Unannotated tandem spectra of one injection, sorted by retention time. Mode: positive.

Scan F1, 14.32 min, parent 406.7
| m/z | rel. int. |
|---|---|
| 227.4 | 100 |
| 406.7 | 61 |
| 173.5 | 45 |
| 375.7 | 33 |
| 360.7 | 26 |
| 347.6 | 13 |
| 291.5 | 12 |
| 89.1 | 10 |
| 195.3 | 9 |
| 228.4 | 7 |
| 109.2 | 6 |
| 283.5 | 5 |
| 81.6 | 5 |
| 277.8 | 5 |

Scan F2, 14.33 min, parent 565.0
| m/z | rel. int. |
|---|---|
| 310.6 | 100 |
| 282.6 | 98 |
| 309.6 | 58 |
| 327.7 | 43 |
| 309.6 | 42 |
| 299.6 | 40 |
| 281.6 | 37 |
| 173.5 | 25 |
| 565.0 | 17 |
| 310.6 | 10 |
| 327.6 | 8 |
| 173.5 | 5 |
| 548.1 | 5 |
| 565.0 | 4 |

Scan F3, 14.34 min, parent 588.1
| m/z | rel. int. |
|---|---|
| 588.1 | 100 |
| 173.5 | 16 |
| 588.1 | 4 |
| 283.5 | 3 |
| 89.1 | 3 |
| 588.0 | 3 |
| 133.2 | 2 |
| 97.2 | 2 |
| 327.7 | 2 |
| 226.3 | 2 |
| 150.3 | 2 |
| 96.4 | 2 |
| 102.8 | 2 |
| 380.0 | 2 |

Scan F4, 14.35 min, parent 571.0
| m/z | rel. int. |
|---|---|
| 371.6 | 100 |
| 133.2 | 90 |
| 89.1 | 90 |
| 571.0 | 29 |
| 372.6 | 25 |
| 177.3 | 22 |
| 173.5 | 10 |
| 173.5 | 9 |
| 130.2 | 8 |
| 327.5 | 6 |
| 554.0 | 6 |
| 283.5 | 6 |
| 134.2 | 6 |
| 221.4 | 5 |

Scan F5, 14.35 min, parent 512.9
| m/z | rel. int. |
|---|---|
| 327.5 | 100 |
| 89.1 | 90 |
| 133.2 | 79 |
| 328.5 | 23 |
| 177.3 | 19 |
| 512.9 | 16 |
| 173.5 | 10 |
| 283.5 | 9 |
| 495.9 | 8 |
| 173.5 | 8 |
| 134.2 | 5 |
| 239.4 | 5 |
| 90.2 | 4 |
| 177.3 | 3 |

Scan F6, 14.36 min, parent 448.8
| m/z | rel. int. |
|---|---|
| 201.3 | 100 |
| 231.4 | 26 |
| 143.2 | 14 |
| 173.5 | 10 |
| 111.2 | 9 |
| 169.3 | 8 |
| 202.3 | 8 |
| 431.8 | 6 |
| 175.3 | 5 |
| 125.2 | 5 |
| 89.1 | 3 |
| 69.1 | 3 |
| 187.3 | 3 |
| 407.7 | 3 |

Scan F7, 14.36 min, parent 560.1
| m/z | rel. int. |
|---|---|
| 560.1 | 100 |
| 173.5 | 14 |
| 559.9 | 10 |
| 269.5 | 7 |
| 203.3 | 4 |
| 109.2 | 3 |
| 436.4 | 3 |
| 479.1 | 2 |
| 127.2 | 2 |
| 142.7 | 2 |
| 364.3 | 2 |
| 81.9 | 2 |
| 213.3 | 2 |
| 84.4 | 2 |

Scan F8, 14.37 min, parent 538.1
| m/z | rel. int. |
|---|---|
| 282.6 | 100 |
| 299.6 | 39 |
| 538.1 | 38 |
| 281.6 | 37 |
| 283.6 | 19 |
| 283.5 | 10 |
| 300.6 | 9 |
| 163.2 | 2 |
| 341.6 | 2 |
| 537.9 | 2 |

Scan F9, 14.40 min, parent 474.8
| m/z | rel. int. |
|---|---|
| 231.4 | 100 |
| 273.5 | 65 |
| 245.4 | 62 |
| 443.8 | 50 |
| 259.4 | 49 |
| 153.3 | 39 |
| 135.3 | 36 |
| 217.4 | 29 |
| 287.5 | 28 |
| 149.3 | 21 |
| 121.2 | 20 |
| 457.8 | 20 |
| 81.2 | 20 |
| 203.3 | 19 |

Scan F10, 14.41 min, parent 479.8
| m/z | rel. int. |
|---|---|
| 479.8 | 100 |
| 479.8 | 21 |
| 173.5 | 16 |
| 133.2 | 2 |
| 131.5 | 2 |
| 89.1 | 2 |
| 239.4 | 2 |
| 83.2 | 2 |
| 326.0 | 2 |
| 110.8 | 2 |
| 69.1 | 1 |
| 297.3 | 1 |
| 180.4 | 1 |
| 76.5 | 1 |

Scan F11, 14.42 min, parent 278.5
| m/z | rel. int. |
|---|---|
| 219.3 | 100 |
| 278.5 | 30 |
| 166.3 | 27 |
| 173.5 | 19 |
| 151.2 | 17 |
| 201.2 | 6 |
| 173.5 | 5 |
| 189.8 | 3 |
| 224.7 | 2 |
| 81.8 | 2 |
| 67.3 | 2 |
| 72.8 | 2 |
| 100.5 | 2 |

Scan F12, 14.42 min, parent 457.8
| m/z | rel. int. |
|---|---|
| 457.8 | 100 |
| 109.2 | 38 |
| 95.2 | 24 |
| 173.5 | 20 |
| 308.6 | 19 |
| 377.7 | 17 |
| 409.7 | 16 |
| 81.2 | 14 |
| 363.7 | 12 |
| 359.7 | 12 |
| 127.2 | 12 |
| 395.7 | 12 |
| 217.4 | 11 |
| 121.2 | 11 |

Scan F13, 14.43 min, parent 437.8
| m/z | rel. int. |
|---|---|
| 239.4 | 100 |
| 89.1 | 50 |
| 133.2 | 39 |
| 437.8 | 20 |
| 177.3 | 8 |
| 421.8 | 6 |
| 130.2 | 5 |
| 151.2 | 5 |
| 195.3 | 4 |
| 173.5 | 4 |
| 173.5 | 4 |
| 437.7 | 2 |

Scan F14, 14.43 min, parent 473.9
| m/z | rel. int. |
|---|---|
| 217.4 | 100 |
| 287.5 | 53 |
| 139.2 | 45 |
| 443.8 | 43 |
| 259.4 | 33 |
| 121.2 | 31 |
| 111.2 | 27 |
| 189.3 | 25 |
| 231.4 | 21 |
| 199.3 | 19 |
| 273.5 | 16 |
| 457.8 | 16 |
| 333.6 | 16 |
| 171.3 | 16 |

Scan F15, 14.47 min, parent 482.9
| m/z | rel. int. |
|---|---|
| 283.5 | 100 |
| 89.1 | 63 |
| 133.2 | 47 |
| 177.3 | 15 |
| 284.5 | 13 |
| 482.9 | 6 |
| 465.8 | 6 |
| 173.5 | 5 |
| 130.2 | 5 |
| 239.4 | 4 |
| 195.3 | 3 |
| 173.5 | 2 |
| 134.2 | 2 |
| 90.2 | 2 |

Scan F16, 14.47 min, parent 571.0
| m/z | rel. int. |
|---|---|
| 371.6 | 100 |
| 89.1 | 84 |
| 133.2 | 72 |
| 177.3 | 27 |
| 571.0 | 26 |
| 372.6 | 20 |
| 173.5 | 13 |
| 90.2 | 6 |
| 134.2 | 5 |
| 130.2 | 5 |
| 554.0 | 4 |
| 221.4 | 4 |
| 87.1 | 4 |
| 173.6 | 4 |

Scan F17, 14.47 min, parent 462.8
| m/z | rel. int. |
|---|---|
| 229.4 | 100 |
| 259.4 | 17 |
| 173.5 | 14 |
| 230.4 | 9 |
| 97.2 | 7 |
| 462.8 | 5 |
| 462.8 | 5 |
| 125.2 | 4 |
| 93.8 | 4 |
| 93.0 | 4 |
| 354.8 | 4 |
| 143.5 | 4 |
| 375.1 | 4 |
| 81.7 | 4 |

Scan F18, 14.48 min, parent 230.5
| m/z | rel. int. |
|---|---|
| 230.5 | 100 |
| 58.1 | 50 |
| 173.5 | 12 |
| 109.6 | 7 |
| 124.1 | 6 |
| 125.0 | 6 |
| 59.0 | 6 |
| 76.2 | 6 |
| 85.9 | 6 |
| 225.0 | 6 |
| 198.4 | 6 |
| 194.9 | 5 |
| 90.9 | 5 |
| 67.4 | 5 |

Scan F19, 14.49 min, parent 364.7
| m/z | rel. int. |
|---|---|
| 151.2 | 100 |
| 89.1 | 78 |
| 173.5 | 27 |
| 173.5 | 16 |
| 133.2 | 14 |
| 152.3 | 9 |
| 214.1 | 8 |
| 117.5 | 6 |
| 217.4 | 6 |
| 68.2 | 6 |
| 117.4 | 6 |
| 91.1 | 6 |
| 74.3 | 6 |
| 245.8 | 6 |

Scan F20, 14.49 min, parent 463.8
| m/z | rel. int. |
|---|---|
| 463.8 | 100 |
| 185.3 | 12 |
| 463.8 | 7 |
| 230.4 | 6 |
| 146.9 | 6 |
| 171.3 | 5 |
| 463.8 | 5 |
| 162.1 | 4 |
| 73.5 | 4 |
| 271.2 | 4 |
| 146.8 | 4 |
| 173.5 | 4 |
| 80.0 | 4 |
| 68.7 | 4 |

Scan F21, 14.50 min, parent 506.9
| m/z | rel. int. |
|---|---|
| 215.3 | 100 |
| 173.5 | 22 |
| 289.5 | 16 |
| 216.3 | 14 |
| 291.5 | 6 |
| 201.3 | 4 |
| 506.9 | 4 |
| 506.9 | 3 |
| 489.9 | 3 |
| 155.2 | 3 |
| 185.3 | 3 |
| 116.5 | 3 |
| 94.3 | 3 |
| 88.9 | 3 |

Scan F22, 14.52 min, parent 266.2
| m/z | rel. int. |
|---|---|
| 225.4 | 100 |
| 130.1 | 30 |
| 63.0 | 20 |
| 173.5 | 18 |
| 100.2 | 15 |
| 227.3 | 10 |
| 64.7 | 7 |
| 83.2 | 7 |
| 204.4 | 6 |
| 254.5 | 6 |
| 154.2 | 5 |
| 165.3 | 5 |
| 78.1 | 5 |
| 102.8 | 5 |

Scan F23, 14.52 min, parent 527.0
| m/z | rel. int. |
|---|---|
| 327.5 | 100 |
| 133.2 | 67 |
| 89.1 | 66 |
| 328.5 | 23 |
| 177.3 | 18 |
| 527.0 | 14 |
| 173.5 | 8 |
| 130.2 | 7 |
| 509.9 | 6 |
| 134.2 | 4 |
| 239.4 | 4 |
| 283.5 | 3 |
| 221.4 | 3 |
| 90.2 | 3 |

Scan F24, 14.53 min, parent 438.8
| m/z | rel. int. |
|---|---|
| 239.4 | 100 |
| 89.1 | 50 |
| 133.2 | 42 |
| 249.4 | 11 |
| 240.4 | 8 |
| 177.3 | 6 |
| 421.8 | 6 |
| 357.5 | 5 |
| 151.2 | 4 |
| 195.3 | 3 |
| 281.5 | 3 |
| 173.5 | 3 |
| 173.5 | 3 |
| 207.3 | 2 |

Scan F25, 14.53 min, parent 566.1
| m/z | rel. int. |
|---|---|
| 310.6 | 100 |
| 282.6 | 95 |
| 566.1 | 67 |
| 299.6 | 33 |
| 309.6 | 31 |
| 281.6 | 29 |
| 327.7 | 28 |
| 311.6 | 21 |
| 283.6 | 19 |
| 328.7 | 7 |
| 300.6 | 7 |
| 566.0 | 5 |
| 241.5 | 4 |
| 565.9 | 3 |

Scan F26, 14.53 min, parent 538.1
| m/z | rel. int. |
|---|---|
| 282.6 | 100 |
| 299.6 | 33 |
| 281.6 | 32 |
| 538.1 | 28 |
| 283.6 | 20 |
| 300.6 | 6 |
| 173.5 | 4 |

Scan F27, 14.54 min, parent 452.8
| m/z | rel. int. |
|---|---|
| 239.4 | 100 |
| 89.1 | 46 |
| 133.2 | 38 |
| 240.4 | 9 |
| 177.3 | 7 |
| 195.3 | 4 |
| 435.8 | 4 |
| 452.8 | 4 |
| 173.5 | 4 |
| 151.2 | 3 |
| 173.5 | 3 |
| 197.4 | 3 |
| 163.3 | 2 |
| 134.2 | 2 |

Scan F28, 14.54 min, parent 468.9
| m/z | rel. int. |
|---|---|
| 283.5 | 100 |
| 89.1 | 85 |
| 133.2 | 54 |
| 177.3 | 18 |
| 451.8 | 13 |
| 284.5 | 12 |
| 239.4 | 8 |
| 468.9 | 6 |
| 195.3 | 5 |
| 468.9 | 3 |
| 173.5 | 3 |
| 130.2 | 3 |
| 452.8 | 3 |
| 109.2 | 2 |

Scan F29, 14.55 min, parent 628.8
| m/z | rel. int. |
|---|---|
| 355.4 | 100 |
| 371.5 | 48 |
| 223.3 | 39 |
| 299.4 | 32 |
| 285.3 | 30 |
| 356.4 | 30 |
| 114.2 | 24 |
| 359.4 | 22 |
| 372.5 | 15 |
| 225.3 | 14 |
| 429.5 | 11 |
| 297.4 | 8 |
| 445.6 | 8 |
| 373.5 | 7 |

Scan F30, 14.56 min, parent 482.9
| m/z | rel. int. |
|---|---|
| 283.5 | 100 |
| 89.1 | 55 |
| 133.2 | 44 |
| 177.3 | 16 |
| 284.5 | 14 |
| 465.8 | 6 |
| 482.9 | 5 |
| 195.3 | 4 |
| 239.4 | 4 |
| 173.5 | 4 |
| 130.2 | 3 |
| 482.8 | 2 |
| 87.1 | 2 |
| 90.2 | 2 |

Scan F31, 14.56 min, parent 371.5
| m/z | rel. int. |
|---|---|
| 285.3 | 100 |
| 91.1 | 80 |
| 355.4 | 76 |
| 73.1 | 52 |
| 114.2 | 36 |
| 356.4 | 25 |
| 286.3 | 21 |
| 269.2 | 13 |
| 303.3 | 10 |
| 299.4 | 10 |
| 371.6 | 9 |
| 173.5 | 7 |
| 146.9 | 7 |
| 281.3 | 7 |

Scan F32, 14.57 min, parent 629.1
| m/z | rel. int. |
|---|---|
| 356.4 | 100 |
| 355.4 | 92 |
| 372.5 | 62 |
| 223.3 | 56 |
| 371.5 | 49 |
| 285.3 | 47 |
| 299.4 | 32 |
| 286.3 | 23 |
| 359.4 | 22 |
| 225.3 | 21 |
| 300.4 | 20 |
| 91.1 | 20 |
| 224.3 | 17 |
| 360.4 | 17 |

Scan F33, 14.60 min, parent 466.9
| m/z | rel. int. |
|---|---|
| 449.8 | 100 |
| 89.1 | 67 |
| 239.4 | 60 |
| 133.2 | 52 |
| 173.5 | 29 |
| 450.8 | 24 |
| 71.2 | 17 |
| 173.5 | 12 |
| 177.3 | 11 |
| 85.2 | 10 |
| 466.8 | 8 |
| 83.2 | 7 |
| 130.2 | 7 |
| 240.4 | 6 |

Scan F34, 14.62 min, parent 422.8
| m/z | rel. int. |
|---|---|
| 405.8 | 100 |
| 89.1 | 81 |
| 195.3 | 71 |
| 133.2 | 41 |
| 71.2 | 25 |
| 406.8 | 23 |
| 173.5 | 16 |
| 85.2 | 15 |
| 177.3 | 14 |
| 173.5 | 13 |
| 151.2 | 9 |
| 107.2 | 8 |
| 185.3 | 7 |
| 186.3 | 7 |

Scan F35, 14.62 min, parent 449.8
| m/z | rel. int. |
|---|---|
| 449.8 | 100 |
| 89.1 | 16 |
| 173.5 | 12 |
| 146.9 | 9 |
| 146.8 | 8 |
| 141.3 | 7 |
| 258.0 | 7 |
| 239.4 | 7 |
| 133.2 | 7 |
| 132.1 | 7 |
| 71.2 | 6 |
| 294.1 | 6 |
| 88.7 | 6 |
| 75.0 | 6 |

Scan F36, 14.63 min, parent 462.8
| m/z | rel. int. |
|---|---|
| 215.3 | 100 |
| 245.4 | 27 |
| 216.3 | 9 |
| 173.5 | 8 |
| 83.2 | 6 |
| 189.3 | 5 |
| 201.3 | 4 |
| 111.2 | 4 |
| 445.8 | 4 |
| 183.3 | 3 |
| 139.2 | 3 |
| 246.4 | 3 |
| 157.2 | 3 |
| 185.3 | 2 |

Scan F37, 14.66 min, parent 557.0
| m/z | rel. int. |
|---|---|
| 371.6 | 100 |
| 133.2 | 93 |
| 89.1 | 91 |
| 177.3 | 31 |
| 557.0 | 30 |
| 372.6 | 24 |
| 327.5 | 12 |
| 540.0 | 9 |
| 173.5 | 9 |
| 130.2 | 9 |
| 90.2 | 6 |
| 173.5 | 5 |
| 178.3 | 5 |
| 85.1 | 4 |

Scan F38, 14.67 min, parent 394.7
| m/z | rel. int. |
|---|---|
| 195.3 | 100 |
| 89.1 | 47 |
| 133.2 | 33 |
| 173.5 | 10 |
| 196.3 | 8 |
| 177.3 | 7 |
| 151.2 | 6 |
| 130.2 | 4 |
| 107.2 | 4 |
| 377.7 | 2 |

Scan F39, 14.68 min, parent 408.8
| m/z | rel. int. |
|---|---|
| 195.3 | 100 |
| 89.1 | 48 |
| 133.2 | 29 |
| 196.3 | 8 |
| 151.2 | 7 |
| 177.3 | 5 |
| 107.2 | 5 |
| 173.5 | 4 |
| 173.5 | 4 |
| 197.4 | 4 |
| 391.7 | 3 |
| 71.2 | 3 |
| 85.2 | 3 |
| 123.2 | 2 |

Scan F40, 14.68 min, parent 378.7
| m/z | rel. int. |
|---|---|
| 89.1 | 100 |
| 151.2 | 99 |
| 173.5 | 45 |
| 133.2 | 37 |
| 361.7 | 29 |
| 71.2 | 28 |
| 85.2 | 14 |
| 130.2 | 12 |
| 69.1 | 11 |
| 83.2 | 9 |
| 97.2 | 9 |
| 338.7 | 8 |
| 195.3 | 8 |
| 362.7 | 7 |

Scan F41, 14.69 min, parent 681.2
| m/z | rel. int. |
|---|---|
| 495.8 | 100 |
| 664.1 | 82 |
| 551.9 | 68 |
| 608.0 | 65 |
| 665.1 | 48 |
| 496.8 | 38 |
| 609.0 | 31 |
| 552.9 | 29 |
| 439.6 | 27 |
| 173.5 | 27 |
| 440.6 | 8 |
| 383.5 | 5 |
| 407.8 | 3 |
| 495.7 | 3 |

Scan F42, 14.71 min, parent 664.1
| m/z | rel. int. |
|---|---|
| 495.8 | 100 |
| 551.9 | 51 |
| 664.1 | 43 |
| 439.6 | 39 |
| 608.0 | 38 |
| 496.8 | 35 |
| 609.0 | 26 |
| 552.9 | 20 |
| 383.5 | 13 |
| 440.6 | 13 |
| 173.5 | 7 |
| 327.4 | 4 |
| 495.8 | 4 |
| 283.5 | 3 |

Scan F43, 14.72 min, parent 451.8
| m/z | rel. int. |
|---|---|
| 239.4 | 100 |
| 451.8 | 52 |
| 89.1 | 48 |
| 133.2 | 41 |
| 343.5 | 12 |
| 177.3 | 7 |
| 435.8 | 6 |
| 195.3 | 4 |
| 151.2 | 3 |
| 155.2 | 3 |
| 87.1 | 3 |
| 146.8 | 3 |
| 451.8 | 3 |
| 146.8 | 2 |

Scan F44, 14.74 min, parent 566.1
| m/z | rel. int. |
|---|---|
| 310.6 | 100 |
| 282.6 | 96 |
| 566.1 | 61 |
| 327.7 | 34 |
| 299.6 | 34 |
| 309.6 | 33 |
| 281.6 | 31 |
| 311.6 | 26 |
| 283.6 | 22 |
| 328.7 | 11 |
| 300.6 | 9 |
| 173.5 | 6 |
| 566.0 | 4 |
| 173.5 | 3 |

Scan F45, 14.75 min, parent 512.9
| m/z | rel. int. |
|---|---|
| 327.5 | 100 |
| 89.1 | 68 |
| 133.2 | 67 |
| 328.5 | 16 |
| 177.3 | 16 |
| 512.9 | 15 |
| 173.5 | 12 |
| 283.5 | 10 |
| 495.9 | 9 |
| 90.2 | 5 |
| 239.4 | 4 |
| 134.2 | 4 |
| 221.4 | 3 |
| 496.9 | 3 |

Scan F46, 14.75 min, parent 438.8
| m/z | rel. int. |
|---|---|
| 239.4 | 100 |
| 89.1 | 54 |
| 133.2 | 46 |
| 240.4 | 10 |
| 177.3 | 8 |
| 130.2 | 5 |
| 195.3 | 5 |
| 173.5 | 5 |
| 151.2 | 5 |
| 421.8 | 5 |
| 357.5 | 3 |
| 438.8 | 2 |
| 134.2 | 2 |
| 398.6 | 2 |

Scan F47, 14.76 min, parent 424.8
| m/z | rel. int. |
|---|---|
| 343.5 | 100 |
| 239.4 | 71 |
| 89.1 | 34 |
| 133.2 | 28 |
| 195.3 | 7 |
| 240.4 | 6 |
| 177.3 | 6 |
| 375.7 | 5 |
| 407.7 | 5 |
| 173.5 | 5 |
| 384.5 | 4 |
| 343.5 | 2 |

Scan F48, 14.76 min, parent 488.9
| m/z | rel. int. |
|---|---|
| 259.4 | 100 |
| 245.4 | 85 |
| 273.5 | 49 |
| 149.3 | 35 |
| 203.3 | 34 |
| 457.8 | 34 |
| 173.5 | 30 |
| 163.3 | 29 |
| 181.3 | 26 |
| 231.4 | 22 |
| 167.3 | 20 |
| 260.5 | 18 |
| 287.5 | 16 |
| 135.3 | 16 |

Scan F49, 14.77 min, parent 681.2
| m/z | rel. int. |
|---|---|
| 495.8 | 100 |
| 664.1 | 81 |
| 551.9 | 67 |
| 608.0 | 64 |
| 665.1 | 51 |
| 496.8 | 37 |
| 439.6 | 33 |
| 552.9 | 29 |
| 609.0 | 28 |
| 440.6 | 10 |
| 173.5 | 8 |
| 383.5 | 7 |

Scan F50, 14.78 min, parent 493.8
| m/z | rel. int. |
|---|---|
| 493.8 | 100 |
| 493.9 | 17 |
| 343.5 | 8 |
| 146.9 | 5 |
| 173.5 | 4 |
| 146.9 | 3 |
| 95.2 | 3 |
| 146.9 | 3 |
| 216.5 | 3 |
| 101.9 | 3 |
| 365.4 | 3 |
| 121.1 | 3 |
| 332.3 | 2 |
| 169.8 | 2 |

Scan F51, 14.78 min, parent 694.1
| m/z | rel. int. |
|---|---|
| 664.1 | 100 |
| 495.8 | 77 |
| 551.9 | 53 |
| 173.5 | 53 |
| 608.0 | 51 |
| 694.1 | 43 |
| 439.6 | 19 |
| 117.2 | 12 |
| 309.6 | 12 |
| 311.6 | 9 |
| 677.4 | 8 |
| 291.5 | 6 |
| 115.2 | 6 |
| 233.4 | 6 |

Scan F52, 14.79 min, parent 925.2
| m/z | rel. int. |
|---|---|
| 173.5 | 100 |
| 299.4 | 16 |
| 357.4 | 15 |
| 355.4 | 14 |
| 356.4 | 12 |
| 371.5 | 11 |
| 431.5 | 10 |
| 361.4 | 9 |
| 280.6 | 8 |
| 307.7 | 8 |
| 830.5 | 8 |
| 240.5 | 8 |
| 233.2 | 7 |
| 309.5 | 7 |

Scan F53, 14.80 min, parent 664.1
| m/z | rel. int. |
|---|---|
| 495.8 | 100 |
| 551.9 | 61 |
| 608.0 | 58 |
| 664.1 | 46 |
| 439.6 | 44 |
| 496.8 | 36 |
| 609.0 | 29 |
| 552.9 | 24 |
| 383.5 | 15 |
| 440.6 | 13 |
| 327.4 | 4 |
| 173.5 | 3 |
| 384.5 | 2 |

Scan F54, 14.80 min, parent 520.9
| m/z | rel. int. |
|---|---|
| 229.4 | 100 |
| 173.5 | 21 |
| 230.4 | 16 |
| 303.5 | 15 |
| 343.5 | 9 |
| 173.6 | 6 |
| 520.9 | 6 |
| 89.1 | 5 |
| 240.7 | 5 |
| 484.8 | 5 |
| 520.9 | 4 |
| 79.6 | 4 |
| 453.6 | 4 |
| 125.2 | 4 |

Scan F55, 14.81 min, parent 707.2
| m/z | rel. int. |
|---|---|
| 495.8 | 100 |
| 664.1 | 81 |
| 665.1 | 58 |
| 551.9 | 56 |
| 608.0 | 56 |
| 496.8 | 50 |
| 173.5 | 37 |
| 552.9 | 33 |
| 439.6 | 32 |
| 173.5 | 25 |
| 609.0 | 24 |
| 666.1 | 17 |
| 497.8 | 12 |
| 440.6 | 10 |

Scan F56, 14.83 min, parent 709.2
| m/z | rel. int. |
|---|---|
| 495.8 | 100 |
| 664.1 | 85 |
| 551.9 | 64 |
| 608.0 | 55 |
| 665.1 | 54 |
| 496.8 | 36 |
| 439.6 | 34 |
| 609.0 | 30 |
| 552.9 | 26 |
| 709.2 | 10 |
| 440.6 | 10 |
| 173.5 | 8 |
| 383.5 | 8 |
| 173.5 | 7 |

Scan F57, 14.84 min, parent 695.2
| m/z | rel. int. |
|---|---|
| 495.8 | 100 |
| 664.1 | 96 |
| 551.9 | 65 |
| 665.1 | 61 |
| 608.0 | 52 |
| 173.5 | 52 |
| 496.8 | 38 |
| 439.6 | 37 |
| 609.0 | 36 |
| 552.9 | 28 |
| 311.6 | 25 |
| 695.3 | 18 |
| 309.6 | 15 |
| 440.6 | 11 |

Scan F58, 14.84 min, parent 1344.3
| m/z | rel. int. |
|---|---|
| 665.1 | 100 |
| 664.1 | 84 |
| 173.5 | 66 |
| 495.8 | 64 |
| 496.8 | 34 |
| 551.9 | 33 |
| 609.0 | 30 |
| 608.0 | 28 |
| 552.9 | 24 |
| 439.6 | 19 |
| 173.6 | 16 |
| 440.6 | 8 |
| 666.1 | 7 |
| 211.5 | 6 |

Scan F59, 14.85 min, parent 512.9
| m/z | rel. int. |
|---|---|
| 89.1 | 100 |
| 133.2 | 78 |
| 328.5 | 43 |
| 327.5 | 34 |
| 173.5 | 25 |
| 177.3 | 22 |
| 134.2 | 12 |
| 90.2 | 12 |
| 71.2 | 11 |
| 221.4 | 10 |
| 329.5 | 9 |
| 95.2 | 8 |
| 371.6 | 8 |
| 87.1 | 7 |

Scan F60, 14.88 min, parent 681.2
| m/z | rel. int. |
|---|---|
| 495.8 | 100 |
| 664.1 | 94 |
| 551.9 | 69 |
| 608.0 | 62 |
| 665.1 | 58 |
| 439.6 | 35 |
| 496.8 | 34 |
| 609.0 | 31 |
| 552.9 | 28 |
| 440.6 | 9 |
| 383.5 | 8 |
| 173.5 | 2 |

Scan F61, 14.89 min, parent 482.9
| m/z | rel. int. |
|---|---|
| 283.5 | 100 |
| 89.1 | 67 |
| 133.2 | 51 |
| 177.3 | 20 |
| 284.5 | 16 |
| 482.9 | 7 |
| 465.8 | 6 |
| 239.4 | 5 |
| 195.3 | 5 |
| 134.2 | 3 |
| 130.2 | 3 |
| 173.5 | 2 |

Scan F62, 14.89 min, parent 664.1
| m/z | rel. int. |
|---|---|
| 495.8 | 100 |
| 551.9 | 56 |
| 608.0 | 51 |
| 439.6 | 47 |
| 496.8 | 37 |
| 664.1 | 36 |
| 609.0 | 25 |
| 552.9 | 24 |
| 383.5 | 15 |
| 440.6 | 13 |
| 327.4 | 4 |
| 384.5 | 3 |

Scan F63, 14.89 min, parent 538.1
| m/z | rel. int. |
|---|---|
| 282.6 | 100 |
| 299.6 | 34 |
| 281.6 | 33 |
| 538.1 | 32 |
| 283.6 | 24 |
| 300.6 | 8 |
| 173.5 | 4 |

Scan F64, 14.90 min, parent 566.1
| m/z | rel. int. |
|---|---|
| 310.6 | 100 |
| 282.6 | 98 |
| 566.1 | 65 |
| 281.6 | 34 |
| 309.6 | 34 |
| 299.6 | 31 |
| 327.7 | 29 |
| 283.6 | 23 |
| 311.6 | 23 |
| 328.7 | 8 |
| 300.6 | 7 |
| 173.5 | 6 |
| 566.0 | 2 |

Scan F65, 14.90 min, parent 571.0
| m/z | rel. int. |
|---|---|
| 371.6 | 100 |
| 89.1 | 84 |
| 133.2 | 77 |
| 571.0 | 27 |
| 372.6 | 22 |
| 177.3 | 18 |
| 173.5 | 13 |
| 173.5 | 11 |
| 134.2 | 5 |
| 87.1 | 5 |
| 554.0 | 4 |
| 327.5 | 4 |
| 130.2 | 4 |
| 90.2 | 4 |

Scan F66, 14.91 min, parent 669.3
| m/z | rel. int. |
|---|---|
| 283.5 | 100 |
| 669.3 | 85 |
| 311.6 | 82 |
| 312.6 | 22 |
| 284.5 | 19 |
| 173.5 | 6 |
| 146.8 | 5 |
| 146.9 | 3 |
| 452.6 | 3 |
| 311.6 | 3 |
| 364.1 | 2 |
| 112.2 | 2 |

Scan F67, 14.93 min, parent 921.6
| m/z | rel. int. |
|---|---|
| 173.5 | 100 |
| 173.5 | 24 |
| 258.5 | 13 |
| 541.6 | 10 |
| 133.2 | 10 |
| 492.1 | 10 |
| 185.4 | 9 |
| 220.6 | 9 |
| 386.2 | 9 |
| 295.6 | 9 |
| 395.2 | 9 |
| 447.9 | 8 |
| 182.9 | 8 |
| 202.7 | 8 |

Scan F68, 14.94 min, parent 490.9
| m/z | rel. int. |
|---|---|
| 299.5 | 100 |
| 285.5 | 37 |
| 329.6 | 26 |
| 300.5 | 24 |
| 173.5 | 16 |
| 95.2 | 11 |
| 286.5 | 9 |
| 173.5 | 9 |
| 199.4 | 6 |
| 315.5 | 6 |
| 89.1 | 6 |
| 235.2 | 6 |
| 257.4 | 6 |
| 109.2 | 5 |

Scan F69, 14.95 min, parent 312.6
| m/z | rel. int. |
|---|---|
| 256.5 | 100 |
| 312.6 | 46 |
| 312.7 | 34 |
| 173.5 | 10 |
| 173.5 | 10 |
| 63.2 | 7 |
| 105.2 | 6 |
| 180.3 | 6 |
| 64.9 | 6 |
| 264.9 | 5 |
| 275.8 | 5 |
| 105.6 | 5 |
| 73.1 | 5 |
| 214.8 | 5 |

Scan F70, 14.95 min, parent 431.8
| m/z | rel. int. |
|---|---|
| 148.2 | 100 |
| 165.3 | 45 |
| 309.6 | 26 |
| 431.8 | 23 |
| 147.2 | 14 |
| 310.6 | 8 |
| 105.1 | 8 |
| 310.6 | 8 |
| 173.5 | 7 |
| 173.5 | 6 |
| 149.2 | 6 |
| 89.1 | 3 |
| 309.6 | 2 |

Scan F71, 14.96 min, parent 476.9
| m/z | rel. int. |
|---|---|
| 229.4 | 100 |
| 259.4 | 16 |
| 230.4 | 10 |
| 125.2 | 6 |
| 173.5 | 5 |
| 146.8 | 4 |
| 107.2 | 3 |
| 211.0 | 3 |
| 215.3 | 3 |
| 100.5 | 3 |
| 146.8 | 3 |
| 101.3 | 3 |
| 203.3 | 3 |
| 308.8 | 3 |

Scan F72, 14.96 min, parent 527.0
| m/z | rel. int. |
|---|---|
| 327.5 | 100 |
| 133.2 | 74 |
| 89.1 | 70 |
| 328.5 | 22 |
| 177.3 | 20 |
| 527.0 | 13 |
| 173.5 | 13 |
| 130.2 | 7 |
| 509.9 | 5 |
| 134.2 | 4 |
| 239.4 | 4 |
| 87.1 | 4 |
| 283.5 | 4 |
| 90.2 | 3 |

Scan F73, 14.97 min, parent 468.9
| m/z | rel. int. |
|---|---|
| 283.5 | 100 |
| 89.1 | 70 |
| 133.2 | 49 |
| 177.3 | 16 |
| 284.5 | 14 |
| 239.4 | 9 |
| 451.8 | 8 |
| 173.5 | 6 |
| 195.3 | 6 |
| 468.9 | 5 |
| 130.2 | 4 |
| 343.5 | 4 |
| 134.2 | 3 |
| 146.8 | 2 |

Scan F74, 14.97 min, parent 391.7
| m/z | rel. int. |
|---|---|
| 149.2 | 100 |
| 173.5 | 57 |
| 195.3 | 19 |
| 89.1 | 14 |
| 71.2 | 13 |
| 167.2 | 9 |
| 133.2 | 8 |
| 150.2 | 8 |
| 290.5 | 5 |
| 383.2 | 5 |
| 110.8 | 4 |
| 113.8 | 4 |
| 113.7 | 4 |
| 216.2 | 4 |

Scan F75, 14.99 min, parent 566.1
| m/z | rel. int. |
|---|---|
| 282.6 | 100 |
| 310.6 | 100 |
| 566.1 | 55 |
| 281.6 | 33 |
| 327.7 | 30 |
| 309.6 | 30 |
| 299.6 | 28 |
| 311.6 | 24 |
| 283.6 | 21 |
| 328.7 | 8 |
| 173.5 | 6 |
| 300.6 | 6 |

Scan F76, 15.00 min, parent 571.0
| m/z | rel. int. |
|---|---|
| 371.6 | 100 |
| 89.1 | 85 |
| 133.2 | 83 |
| 571.0 | 27 |
| 177.3 | 27 |
| 372.6 | 21 |
| 130.2 | 12 |
| 173.5 | 9 |
| 134.2 | 6 |
| 221.4 | 5 |
| 283.5 | 5 |
| 554.0 | 5 |
| 327.5 | 4 |
| 90.2 | 3 |

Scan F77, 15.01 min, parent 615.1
| m/z | rel. int. |
|---|---|
| 89.1 | 100 |
| 415.7 | 95 |
| 133.2 | 91 |
| 615.1 | 45 |
| 177.3 | 24 |
| 173.5 | 22 |
| 416.7 | 15 |
| 598.0 | 8 |
| 130.2 | 8 |
| 173.5 | 6 |
| 221.4 | 6 |
| 134.2 | 5 |
| 87.1 | 5 |
| 371.6 | 5 |

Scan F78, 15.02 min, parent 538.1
| m/z | rel. int. |
|---|---|
| 283.6 | 100 |
| 282.6 | 80 |
| 282.6 | 40 |
| 300.6 | 38 |
| 299.6 | 33 |
| 281.6 | 27 |
| 173.5 | 23 |
| 284.6 | 11 |
| 301.6 | 3 |
| 354.5 | 3 |
| 210.4 | 3 |
| 125.0 | 3 |
| 137.8 | 3 |
| 82.4 | 3 |

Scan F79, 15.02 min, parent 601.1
| m/z | rel. int. |
|---|---|
| 89.1 | 100 |
| 415.7 | 82 |
| 133.2 | 62 |
| 601.1 | 36 |
| 177.3 | 25 |
| 416.7 | 15 |
| 560.1 | 13 |
| 584.0 | 9 |
| 173.5 | 8 |
| 87.1 | 8 |
| 371.6 | 7 |
| 146.8 | 7 |
| 561.1 | 6 |
| 146.9 | 6 |

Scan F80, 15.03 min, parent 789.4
| m/z | rel. int. |
|---|---|
| 173.5 | 100 |
| 89.1 | 15 |
| 789.4 | 13 |
| 133.2 | 13 |
| 772.3 | 11 |
| 679.2 | 10 |
| 298.8 | 8 |
| 245.5 | 8 |
| 404.5 | 8 |
| 166.5 | 8 |
| 264.4 | 8 |
| 306.1 | 8 |
| 309.4 | 8 |
| 142.6 | 7 |

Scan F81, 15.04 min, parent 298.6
| m/z | rel. int. |
|---|---|
| 298.6 | 100 |
| 298.6 | 41 |
| 173.5 | 17 |
| 173.5 | 13 |
| 258.5 | 11 |
| 87.1 | 9 |
| 67.7 | 7 |
| 202.8 | 6 |
| 252.9 | 6 |
| 218.5 | 6 |
| 62.6 | 6 |
| 63.1 | 6 |
| 70.3 | 6 |
| 119.3 | 5 |

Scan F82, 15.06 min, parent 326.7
| m/z | rel. int. |
|---|---|
| 326.7 | 100 |
| 326.7 | 24 |
| 173.5 | 16 |
| 186.4 | 5 |
| 81.0 | 4 |
| 96.0 | 3 |
| 120.5 | 3 |
| 59.1 | 3 |
| 68.9 | 3 |
| 84.6 | 3 |
| 229.3 | 3 |
| 105.4 | 3 |
| 65.0 | 3 |
| 66.7 | 3 |

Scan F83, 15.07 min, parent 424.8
| m/z | rel. int. |
|---|---|
| 239.4 | 100 |
| 89.1 | 56 |
| 133.2 | 50 |
| 173.5 | 24 |
| 343.5 | 22 |
| 195.3 | 11 |
| 407.7 | 11 |
| 177.3 | 10 |
| 240.4 | 8 |
| 384.5 | 6 |
| 151.2 | 5 |
| 130.2 | 5 |
| 424.6 | 4 |
| 90.2 | 3 |

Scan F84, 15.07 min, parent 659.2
| m/z | rel. int. |
|---|---|
| 89.1 | 100 |
| 459.7 | 89 |
| 133.2 | 84 |
| 659.2 | 42 |
| 173.5 | 27 |
| 177.3 | 23 |
| 460.7 | 15 |
| 336.5 | 12 |
| 173.6 | 10 |
| 134.2 | 9 |
| 173.5 | 7 |
| 642.1 | 7 |
| 87.1 | 6 |
| 221.0 | 5 |

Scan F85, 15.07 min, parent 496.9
| m/z | rel. int. |
|---|---|
| 283.5 | 100 |
| 89.1 | 76 |
| 133.2 | 62 |
| 177.3 | 20 |
| 284.5 | 16 |
| 173.5 | 12 |
| 130.2 | 6 |
| 195.3 | 5 |
| 239.4 | 5 |
| 496.9 | 5 |
| 90.2 | 5 |
| 197.4 | 4 |
| 134.2 | 4 |
| 173.5 | 4 |

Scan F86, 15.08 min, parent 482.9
| m/z | rel. int. |
|---|---|
| 89.1 | 100 |
| 283.5 | 78 |
| 133.2 | 75 |
| 284.5 | 67 |
| 173.5 | 56 |
| 177.3 | 20 |
| 90.2 | 16 |
| 134.2 | 14 |
| 467.8 | 9 |
| 466.8 | 9 |
| 195.3 | 8 |
| 327.5 | 8 |
| 178.3 | 8 |
| 101.2 | 7 |

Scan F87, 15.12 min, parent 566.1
| m/z | rel. int. |
|---|---|
| 283.6 | 100 |
| 311.6 | 90 |
| 312.6 | 65 |
| 282.6 | 58 |
| 284.6 | 52 |
| 282.6 | 39 |
| 310.6 | 39 |
| 300.6 | 34 |
| 328.7 | 33 |
| 310.6 | 31 |
| 173.5 | 23 |
| 329.7 | 22 |
| 311.6 | 22 |
| 299.6 | 21 |

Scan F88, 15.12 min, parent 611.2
| m/z | rel. int. |
|---|---|
| 566.1 | 100 |
| 310.6 | 78 |
| 282.6 | 69 |
| 567.1 | 49 |
| 299.6 | 39 |
| 327.7 | 35 |
| 281.6 | 30 |
| 309.6 | 28 |
| 173.5 | 24 |
| 311.6 | 16 |
| 283.6 | 16 |
| 584.0 | 10 |
| 555.9 | 10 |
| 328.7 | 9 |

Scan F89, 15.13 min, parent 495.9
| m/z | rel. int. |
|---|---|
| 283.5 | 100 |
| 89.1 | 76 |
| 133.2 | 65 |
| 177.3 | 17 |
| 173.5 | 11 |
| 363.6 | 9 |
| 303.6 | 6 |
| 479.9 | 6 |
| 173.5 | 5 |
| 239.4 | 5 |
| 477.8 | 5 |
| 427.7 | 4 |
| 195.3 | 4 |
| 445.8 | 4 |

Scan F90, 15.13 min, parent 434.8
| m/z | rel. int. |
|---|---|
| 199.4 | 100 |
| 185.3 | 25 |
| 171.3 | 17 |
| 200.4 | 7 |
| 173.5 | 7 |
| 89.1 | 7 |
| 305.5 | 6 |
| 146.8 | 5 |
| 146.8 | 5 |
| 146.9 | 4 |
| 403.7 | 4 |
| 76.1 | 3 |
| 137.6 | 3 |
| 97.2 | 3 |

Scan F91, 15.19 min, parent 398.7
| m/z | rel. int. |
|---|---|
| 173.5 | 100 |
| 173.5 | 48 |
| 199.3 | 23 |
| 233.0 | 19 |
| 186.2 | 19 |
| 269.4 | 18 |
| 302.2 | 18 |
| 275.2 | 17 |
| 222.9 | 17 |
| 123.7 | 16 |
| 149.2 | 16 |
| 122.2 | 16 |
| 70.2 | 16 |
| 150.8 | 15 |

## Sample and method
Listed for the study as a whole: Synechococcus, environmental samples
Mass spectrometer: Orbitrap ID-X
Run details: method: Orbitrap ID-X, positive mode, MS2; material: marine dissolved organic matter; extract: PPL solid-phase extraction
Title: DOM Interlab-LCMS 2021 - lab13
Tags: DOM, Interlab study
